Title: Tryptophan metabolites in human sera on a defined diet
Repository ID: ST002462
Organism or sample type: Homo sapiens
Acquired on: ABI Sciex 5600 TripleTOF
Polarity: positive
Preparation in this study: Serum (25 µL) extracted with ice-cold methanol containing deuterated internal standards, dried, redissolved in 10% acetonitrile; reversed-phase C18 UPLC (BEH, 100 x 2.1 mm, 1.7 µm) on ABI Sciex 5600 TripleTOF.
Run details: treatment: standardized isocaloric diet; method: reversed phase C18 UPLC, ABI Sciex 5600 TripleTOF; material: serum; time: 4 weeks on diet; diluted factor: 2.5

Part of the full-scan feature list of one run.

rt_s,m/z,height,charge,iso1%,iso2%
879,254.240,6.2e3,-,-,-
879,465.340,6.2e3,1,28,-
879,457.336,5.2e3,1,31,-
879,395.269,4.4e3,1,22,37
879,425.342,4.3e3,1,26,-
879,249.235,3.5e3,1,26,-
879,407.330,2.6e3,1,35,-
879,239.264,2.5e3,1,18,-
879,493.423,2.3e3,-,-,-
879,237.211,2.1e3,-,-,-
879,279.263,1.6e3,-,-,-
879,471.438,1.5e3,1,34,-
879,278.242,1.4e3,-,-,-
881,228.221,5.2e3,1,15,-
881,221.200,4.1e3,-,-,-
881,226.205,3.9e3,-,-,-
881,250.206,3.4e3,-,-,-
881,266.203,2.7e3,-,-,-
881,464.371,2.7e3,-,-,-
881,294.238,2.4e3,-,-,-
881,222.206,1.5e3,-,-,-
883,352.288,8.8e4,1,22,3
883,214.203,6.7e4,1,12,-
883,212.187,4.5e4,-,-,-
883,236.188,2.3e4,-,-,-
883,207.182,2.3e4,-,-,-
883,195.159,1.5e4,-,-,-
883,197.175,1.4e4,-,-,-
883,252.185,1.4e4,-,-,-
883,177.146,1.2e4,-,-,-
883,350.272,9.9e3,1,20,-
883,194.175,8.8e3,-,-,-
883,184.189,5.4e3,-,-,-
883,149.147,5.2e3,1,13,-
883,312.290,4.2e3,-,-,-
883,159.133,3.9e3,-,-,-
883,161.148,3.3e3,-,-,-
883,330.303,1.6e3,-,-,-
886,222.171,7.1e3,-,-,-
886,238.168,3.7e3,-,-,-
888,200.186,1.6e4,1,13,-
888,183.157,5.9e3,-,-,-
888,256.256,5.4e3,-,-,-
888,163.128,4.1e3,-,-,-
888,135.129,2.9e3,1,17,-
888,180.156,2.0e3,-,-,-
888,165.144,1.8e3,-,-,-
890,242.239,4.0e3,-,-,-
890,343.328,2.7e3,-,-,-
890,258.236,2.2e3,-,-,-
890,235.218,1.6e3,-,-,-
892,228.255,3.6e4,-,-,-
892,186.168,9.2e3,-,-,-
892,208.154,5.2e3,-,-,-
892,169.139,4.3e3,-,-,-
892,226.206,3.2e3,-,-,-
892,149.111,2.7e3,-,-,-
892,224.151,2.4e3,-,-,-
892,250.206,2.2e3,-,-,-
892,121.112,2.1e3,-,-,-
895,214.203,8.0e4,1,15,-
895,230.200,4.2e4,-,-,-
895,236.188,3.2e4,-,-,-
895,212.187,2.3e4,-,-,-
895,252.185,2.0e4,1,15,-
895,197.174,1.8e4,-,-,-
895,213.171,1.1e4,-,-,-
895,208.187,1.1e4,-,-,-
895,179.161,7.5e3,-,-,-
895,235.181,7.4e3,-,-,-
895,149.146,4.7e3,-,-,-
895,167.159,3.5e3,-,-,-
895,159.132,2.3e3,-,-,-
895,284.291,2.1e3,-,-,-
899,172.150,6.4e4,1,7,-
899,170.135,5.9e4,-,-,-
899,155.122,5.0e4,-,-,-
899,153.106,4.0e4,-,-,-
899,194.136,3.1e4,1,9,-
899,135.093,2.7e4,-,-,-
899,109.110,2.7e4,-,-,-
899,306.276,2.3e4,1,20,-
899,200.186,2.2e4,-,-,-
899,165.129,2.0e4,-,-,-
899,312.290,1.1e4,1,19,3
899,125.107,1.0e4,-,-,-
899,210.133,9.1e3,-,-,-
899,188.148,7.8e3,-,-,-
899,107.095,7.6e3,-,-,-
899,183.157,7.0e3,-,-,-
899,142.136,5.4e3,-,-,-
899,330.304,3.5e3,-,-,-
899,166.137,3.4e3,-,-,-
899,67.058,3.3e3,-,-,-
899,93.077,3.3e3,-,-,-
899,91.061,2.8e3,-,-,-
899,222.171,2.7e3,-,-,-
899,79.060,2.4e3,-,-,-
899,81.076,2.3e3,-,-,-
899,111.090,1.9e3,-,-,-
